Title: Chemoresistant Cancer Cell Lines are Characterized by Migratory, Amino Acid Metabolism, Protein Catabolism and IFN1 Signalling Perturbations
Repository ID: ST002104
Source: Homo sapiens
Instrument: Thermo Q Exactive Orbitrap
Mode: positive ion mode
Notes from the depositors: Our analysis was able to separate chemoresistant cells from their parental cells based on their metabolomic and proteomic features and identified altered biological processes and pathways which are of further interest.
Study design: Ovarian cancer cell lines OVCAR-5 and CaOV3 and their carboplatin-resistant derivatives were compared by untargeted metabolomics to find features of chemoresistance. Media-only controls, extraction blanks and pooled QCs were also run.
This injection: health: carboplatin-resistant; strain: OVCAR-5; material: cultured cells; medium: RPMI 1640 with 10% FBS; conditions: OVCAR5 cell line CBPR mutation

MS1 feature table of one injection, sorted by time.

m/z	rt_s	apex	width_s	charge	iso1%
112.0870	230	7.6e5	28	-	-
232.1908	230	6.5e5	9	-	-
341.2625	231	3.5e6	23	-	-
251.1854	231	3.2e6	14	-	-
483.3643	231	1.3e6	10	-	-
682.5734	231	1.1e6	37	-	-
403.3052	231	1.1e6	17	-	-
480.3106	231	1.0e6	40	-	-
103.9589	231	7.2e5	31	-	-
203.1281	231	6.3e5	9	-	-
149.0599	232	1.7e6	9	-	-
114.0373	232	1.4e6	13	-	-
494.3250	232	7.6e5	24	-	-
200.1646	232	6.5e5	17	-	-
132.9648	232	6.3e5	16	-	-
92.0582	232	5.8e5	21	-	-
211.0967	233	2.1e6	11	-	-
352.1550	233	6.5e5	14	-	-
337.1005	234	3.3e6	12	1	28
91.0546	234	1.8e6	27	-	-
162.0386	234	1.5e6	13	-	-
145.0009	234	1.4e6	19	-	-
146.9593	234	6.9e5	17	-	-
787.5271	234	6.5e5	10	-	-
228.1228	234	6.2e5	6	-	-
375.3100	234	5.8e5	5	-	-
358.0912	235	1.1e6	12	-	-
146.9912	235	1.0e6	8	-	-
525.3745	235	9.6e5	40	-	-
715.3965	235	9.3e5	9	-	-
775.6368	235	8.8e5	6	-	-
322.8332	235	6.7e5	11	-	-
509.3805	235	5.6e5	19	-	-
87.5114	236	1.5e6	8	-	-
434.3392	236	1.3e6	26	-	-
307.1114	236	8.9e5	16	-	-
680.5747	236	8.4e5	54	-	-
684.5708	236	7.3e5	13	-	-
169.1225	236	7.1e5	21	-	-
144.9929	237	2.4e6	33	-	-
130.9666	237	1.4e6	18	-	-
230.0941	237	1.2e6	14	-	-
480.3455	237	1.1e6	21	-	-
564.3597	237	8.6e5	16	-	-
420.3318	237	8.5e5	20	-	-
352.1099	237	6.4e5	7	-	-
461.6844	237	6.4e5	8	-	-
338.3633	238	6.4e5	13	-	-
511.3960	238	5.9e5	5	-	-
452.2842	238	5.6e5	7	-	-
144.9612	239	1.6e6	16	-	-
790.6197	239	7.2e5	9	-	-
405.3401	239	6.6e5	8	-	-
147.0033	239	5.6e5	7	-	-
345.1846	239	5.6e5	6	-	-
520.3340	239	1.1e6	18	-	-
272.2583	239	9.5e5	12	-	-
642.6026	239	8.5e5	52	-	-
832.5824	239	8.0e5	10	-	-
438.2978	239	6.6e5	33	-	-
773.5142	239	5.9e5	8	-	-
476.3065	240	1.3e6	17	-	-
740.6076	240	1.1e6	23	-	-
336.1805	240	9.2e5	43	-	-
216.1959	240	8.9e5	12	-	-
132.9648	240	7.3e5	8	-	-
239.1752	240	6.3e5	5	-	-
358.2823	240	6.1e5	20	-	-
597.6381	240	6.0e5	32	-	-
312.1259	241	8.8e5	15	-	-
144.9380	242	7.5e5	15	-	-
541.4282	243	6.0e5	8	-	-
530.4234	244	1.9e6	18	1	45
87.5113	246	8.1e5	9	-	-
595.4568	246	7.7e5	14	-	-
467.3487	246	7.1e5	19	-	-
501.7153	246	5.4e5	10	-	-
357.2788	247	2.3e6	20	-	-
371.0483	247	1.3e6	10	-	-
503.7138	247	1.1e6	76	-	-
429.3372	247	1.1e6	9	-	-
551.4507	247	8.2e5	14	-	-
584.4698	247	7.8e5	28	-	-
507.7106	247	5.5e5	21	-	-
448.3442	248	2.1e6	10	-	-
309.0898	248	9.0e5	10	-	-
331.1085	248	2.4e6	16	-	-
186.1571	248	1.4e6	15	-	-
370.7532	248	1.0e6	22	-	-
617.2471	248	5.8e5	6	-	-
432.2802	249	2.0e6	11	-	-
373.0465	249	8.7e5	5	-	-
467.2346	249	6.6e5	6	-	-
413.3067	250	3.0e6	9	1	25
418.7770	250	8.7e5	24	-	-
447.3471	250	7.8e5	7	-	-
561.4630	250	6.8e5	14	-	-
449.3485	250	6.8e5	7	-	-
405.3197	250	6.7e5	23	-	-
412.3101	250	6.5e5	8	-	-
149.1326	251	2.4e6	17	-	-
591.4403	251	6.6e5	8	-	-
529.4262	251	5.9e5	15	-	-
712.5793	252	6.4e5	11	-	-
463.6826	252	5.8e5	19	-	-
419.7729	253	8.1e5	29	-	-
450.3223	253	6.4e5	20	-	-
215.0354	253	5.7e5	9	-	-
388.2535	254	2.5e6	11	1	23
684.5708	254	7.6e5	33	-	-
192.1021	255	7.4e5	19	-	-
305.1047	256	2.0e6	6	-	-
262.0742	256	7.8e5	10	-	-
343.2954	257	1.0e6	25	-	-
87.4000	258	1.6e6	16	-	-
193.1434	258	9.2e5	10	-	-
87.5114	258	8.5e5	14	-	-
315.1743	258	7.7e5	14	-	-
739.6052	258	6.9e5	16	-	-
286.2377	258	6.4e5	13	-	-
707.5417	258	5.6e5	24	-	-
204.1053	258	6.6e5	14	-	-
190.0897	259	2.9e6	8	-	-
357.0878	259	2.2e6	16	-	-
218.1387	259	1.3e6	13	-	-
194.0968	259	9.4e5	8	-	-
813.6848	259	5.9e5	12	-	-
207.1492	259	5.5e5	7	-	-
344.2275	260	2.9e6	11	1	18
288.2897	260	9.4e5	42	-	-
770.6752	260	5.5e5	15	-	-
144.9667	261	1.5e6	7	-	-
692.5576	261	7.1e5	14	-	-
331.2030	262	5.5e5	5	-	-
145.0038	263	2.0e6	10	-	-
145.0290	263	9.1e5	34	-	-
212.1646	263	9.1e5	12	-	-
161.0461	263	6.0e5	14	-	-
681.5202	264	1.4e6	33	-	-
230.1750	264	1.3e6	10	-	-
413.3071	264	9.9e5	5	-	-
461.6840	264	6.8e5	33	-	-
215.0353	264	6.3e5	15	-	-
430.3338	265	1.4e6	6	-	-
523.4190	265	8.2e5	30	-	-
144.9593	267	2.3e6	5	-	-
186.1571	267	1.3e6	11	-	-
250.1648	267	1.3e6	12	-	-
146.9573	267	9.2e5	7	-	-
563.4096	267	8.0e5	27	-	-
145.0076	267	7.0e5	6	-	-
146.9962	267	6.5e5	16	-	-
591.4413	267	5.6e5	8	-	-
233.1382	267	2.3e6	9	-	-
215.1278	267	1.2e6	13	-	-
204.1677	267	7.1e5	9	-	-
541.4274	267	5.5e5	8	-	-
91.0540	268	9.9e5	5	-	-
146.9609	268	7.4e5	30	-	-
147.0004	269	1.0e6	12	-	-
283.1751	269	9.2e5	11	-	-
748.6099	269	7.4e5	23	-	-
614.5202	269	5.8e5	28	-	-
472.3765	270	8.7e5	20	-	-
294.1102	270	8.3e5	8	-	-
155.1066	270	5.7e5	8	-	-
144.9631	271	1.8e6	21	-	-
774.5940	271	6.5e5	12	-	-
149.0598	271	5.8e5	20	-	-
128.1071	273	1.3e6	37	-	-
87.4000	273	1.2e6	13	-	-
446.2594	273	1.1e6	5	-	-
303.0769	273	1.1e6	5	-	-
144.1020	273	7.4e5	20	-	-
300.2896	273	7.0e5	24	-	-
341.7638	273	6.5e5	8	-	-
455.3493	274	2.3e6	17	-	-
243.1965	274	1.7e6	5	-	-
231.1703	274	1.6e6	5	-	-
274.1077	274	1.5e6	5	-	-
338.1171	274	1.5e6	4	-	-
193.1435	274	9.5e5	8	-	-
147.0032	274	8.3e5	9	-	-
172.1333	274	6.8e5	28	-	-
212.1283	274	5.8e5	5	-	-
242.7919	274	5.7e5	28	-	-
219.1226	275	3.6e6	3	-	-
413.2883	275	3.0e6	5	-	-
402.2325	275	2.5e6	4	-	-
358.2070	275	2.5e6	3	-	-
186.1126	275	2.2e6	6	-	-
91.0545	275	1.9e6	6	-	-
198.1488	275	1.8e6	4	-	-
185.1284	275	1.8e6	7	-	-
216.1596	275	1.7e6	4	-	-
184.0606	275	1.7e6	5	-	-
183.1019	275	1.6e6	5	-	-
258.1335	275	1.6e6	4	-	-
238.1072	275	1.6e6	4	-	-
239.1388	275	1.5e6	9	-	-
466.2008	275	1.5e6	4	-	-
158.1175	275	1.4e6	4	-	-
204.0691	275	1.3e6	5	-	-
374.1708	275	1.1e6	8	-	-
199.1330	275	1.0e6	4	-	-
271.1655	275	1.0e6	6	-	-
167.1066	275	8.5e5	5	-	-
200.1283	275	8.4e5	8	-	-
258.1697	275	8.4e5	5	-	-
229.1548	275	7.8e5	10	-	-
116.0708	275	7.8e5	13	-	-
171.1016	275	7.5e5	14	-	-
222.1125	275	7.3e5	8	-	-
196.0967	275	6.4e5	9	-	-
668.9023	275	6.1e5	12	-	-
230.1389	275	6.1e5	7	-	-
597.6386	275	5.7e5	11	-	-
217.1071	276	3.2e6	4	-	-
314.1809	276	2.6e6	4	-	-
515.1699	276	2.2e6	4	-	-
241.1408	276	2.1e6	4	-	-
378.1768	276	2.0e6	4	-	-
201.1489	276	1.9e6	4	-	-
169.0861	276	1.9e6	4	-	-
190.0533	276	1.7e6	9	-	-
243.1336	276	1.5e6	5	-	-
276.1807	276	1.3e6	5	-	-
212.1491	276	1.2e6	5	-	-
208.0968	276	1.1e6	4	-	-
185.1174	276	9.8e5	10	-	-
528.2023	276	9.2e5	5	-	-
174.1127	276	8.7e5	5	-	-
190.1076	276	8.7e5	11	-	-
232.1179	276	8.4e5	4	-	-
228.1230	276	8.4e5	9	-	-
262.1288	276	7.6e5	4	-	-
211.1440	276	6.6e5	21	-	-
202.1440	276	6.2e5	6	-	-
299.1058	276	6.0e5	5	-	-
422.1838	276	5.7e5	12	-	-
580.9656	276	5.4e5	7	-	-
478.1078	277	1.6e6	10	-	-
518.0445	277	9.7e5	9	-	-
517.0402	277	8.7e5	9	-	-
100.1122	277	8.6e5	9	-	-
162.0584	277	7.1e5	17	-	-
211.1077	277	6.1e5	4	-	-
142.0861	277	6.0e5	36	-	-
520.0413	277	5.5e5	13	-	-
581.9671	277	1.5e6	9	1	36
170.1174	277	1.0e6	9	-	-
739.6059	277	7.0e5	19	-	-
188.1283	278	1.2e6	10	-	-
519.0405	278	5.6e5	10	-	-
272.2334	278	5.5e5	6	-	-
619.9873	279	1.1e6	13	1	52
160.0967	279	1.0e6	18	-	-
419.0571	279	5.5e5	5	-	-
353.2659	280	3.2e6	23	-	-
91.0543	280	1.1e6	6	-	-
780.5496	280	6.7e5	11	-	-
774.6380	281	9.5e5	29	-	-
480.3153	281	7.5e5	9	-	-
720.5848	281	6.8e5	12	-	-
308.5685	281	6.3e5	11	-	-
330.1238	281	6.2e5	6	-	-
90.0914	281	6.2e5	33	-	-
270.1547	282	6.5e5	9	-	-
354.2695	283	7.9e5	17	-	-
121.9580	283	7.2e5	33	-	-
249.1846	283	6.1e5	25	-	-
123.9549	283	5.5e5	35	-	-
481.2114	284	3.0e6	14	-	-
87.3999	284	9.2e5	8	-	-
144.9666	286	1.5e6	17	-	-
482.2147	287	7.7e5	14	-	-
137.0711	287	2.4e6	43	-	-
355.2228	287	1.7e6	23	-	-
111.0441	287	5.4e5	24	-	-
91.0542	288	9.1e5	7	-	-
194.1176	288	9.0e5	29	-	-
158.0814	288	6.7e5	31	-	-
141.1136	289	2.7e6	51	-	-
395.2150	289	2.2e6	22	1	26
418.2909	289	1.1e6	18	-	-
389.8121	289	1.1e6	7	-	-
204.1676	289	7.3e5	20	-	-
235.8883	289	5.4e5	7	-	-
123.9645	290	2.4e6	86	-	-
132.1019	290	1.6e6	79	-	-
193.0948	290	6.8e5	32	-	-
173.1283	290	6.1e5	31	-	-
144.9632	291	2.4e6	5	-	-
146.9606	291	1.1e6	12	-	-
186.1238	291	9.8e5	53	-	-
164.9815	291	7.8e5	56	-	-
112.0870	292	3.1e6	66	-	-
772.6289	292	1.4e6	7	-	-
178.0861	293	1.5e6	56	-	-
224.1281	293	1.1e6	52	-	-
172.1163	293	1.1e6	31	-	-
467.1961	293	7.1e5	16	-	-
116.0706	293	6.5e5	6	-	-
615.4033	294	2.4e6	21	-	-
144.9383	294	1.4e6	30	-	-
350.2678	294	9.0e5	18	-	-
87.3997	294	6.4e5	8	-	-
232.1907	294	5.5e5	12	-	-
214.0999	295	8.3e5	24	-	-
144.9732	296	2.9e6	6	-	-
95.0604	296	9.3e5	21	-	-
144.9602	297	2.4e6	9	-	-
616.4064	297	9.4e5	22	-	-
145.0023	297	2.9e6	14	-	-
147.0010	297	1.2e6	14	-	-
132.9646	297	1.2e6	63	-	-
146.9579	297	1.1e6	8	-	-
435.1547	297	7.8e5	15	-	-
136.0756	298	1.7e6	66	-	-
146.9961	298	1.3e6	18	-	-
250.0509	298	1.1e6	36	-	-
162.9844	299	1.0e6	43	-	-
162.0584	300	6.2e5	25	-	-
87.3997	300	6.2e5	10	-	-
150.1124	302	8.7e5	16	-	-
236.0733	303	9.6e5	63	-	-
348.7726	306	1.2e6	30	-	-
95.0604	306	1.1e6	26	-	-
436.2340	307	2.0e6	52	-	-
144.9665	307	1.9e6	26	-	-
104.0707	307	1.8e6	67	-	-
145.0266	307	1.4e6	36	-	-
146.9640	307	9.1e5	4	-	-
145.8698	307	6.5e5	16	-	-
144.1024	308	9.5e5	6	-	-
104.9589	308	8.2e5	100	-	-
210.8988	309	1.4e6	96	-	-
106.0863	309	9.2e5	73	-	-
146.9322	309	7.5e5	98	-	-
146.9681	311	1.4e6	6	-	-
581.9682	311	6.8e5	10	-	-
235.8883	311	6.8e5	8	-	-
87.3996	311	6.2e5	5	-	-
114.0957	311	5.7e5	9	-	-
151.8616	312	9.0e5	93	-	-
147.0258	313	7.0e5	38	-	-
235.0804	314	6.5e5	53	-	-
247.1280	314	6.1e5	38	-	-
331.1088	316	7.9e5	37	-	-
144.9621	317	2.9e6	15	-	-
221.1942	317	1.1e6	11	-	-
424.7414	317	7.2e5	10	-	-
146.9349	317	6.9e5	36	-	-
232.1903	317	5.6e5	12	-	-
145.0053	318	3.1e6	5	-	-
147.0039	318	1.3e6	5	-	-
233.8753	318	6.0e5	13	-	-
225.1462	318	7.2e5	33	-	-
190.0895	318	5.8e5	19	-	-
249.1845	319	6.3e5	21	-	-
752.4056	321	6.4e5	21	-	-
145.0009	322	2.2e6	5	-	-
146.9643	322	9.7e5	5	-	-
387.2484	325	7.3e5	24	-	-
276.7277	325	6.0e5	28	-	-
168.1464	327	6.3e5	13	-	-
144.9384	328	1.4e6	20	-	-
348.7731	328	7.0e5	6	-	-
184.0605	328	6.8e5	28	-	-
145.0010	329	2.9e6	9	-	-
144.9665	329	1.7e6	6	-	-
146.9995	329	1.3e6	16	-	-
279.1591	329	8.1e5	60	-	-
253.9904	329	7.0e5	28	-	-
146.9643	329	6.5e5	6	-	-
424.7415	329	5.8e5	13	-	-
401.3406	329	5.7e5	13	-	-
719.5776	329	5.7e5	18	-	-
114.0955	329	5.5e5	5	-	-
147.9774	330	2.1e6	105	-	-
114.0550	331	6.2e5	26	-	-
144.1043	331	5.6e5	14	-	-
144.9355	332	1.8e6	25	-	-
300.2897	332	8.2e5	53	-	-
224.9143	332	7.6e5	57	-	-
422.7443	332	6.9e5	35	-	-
144.9594	333	2.0e6	13	-	-
145.0299	333	1.7e6	40	-	-
147.0290	333	8.2e5	68	-	-
339.3451	333	5.5e5	6	-	-
146.9960	334	1.5e6	16	-	-
326.8231	334	6.7e5	34	-	-
240.7937	334	5.8e5	50	-	-
144.9975	335	2.9e6	33	-	-
190.0529	335	6.7e5	8	-	-
145.8674	335	5.7e5	9	-	-
336.1805	336	7.3e5	32	-	-
146.9924	338	2.3e6	106	-	-
774.6326	338	5.7e5	15	-	-
242.8805	338	1.8e6	56	-	-
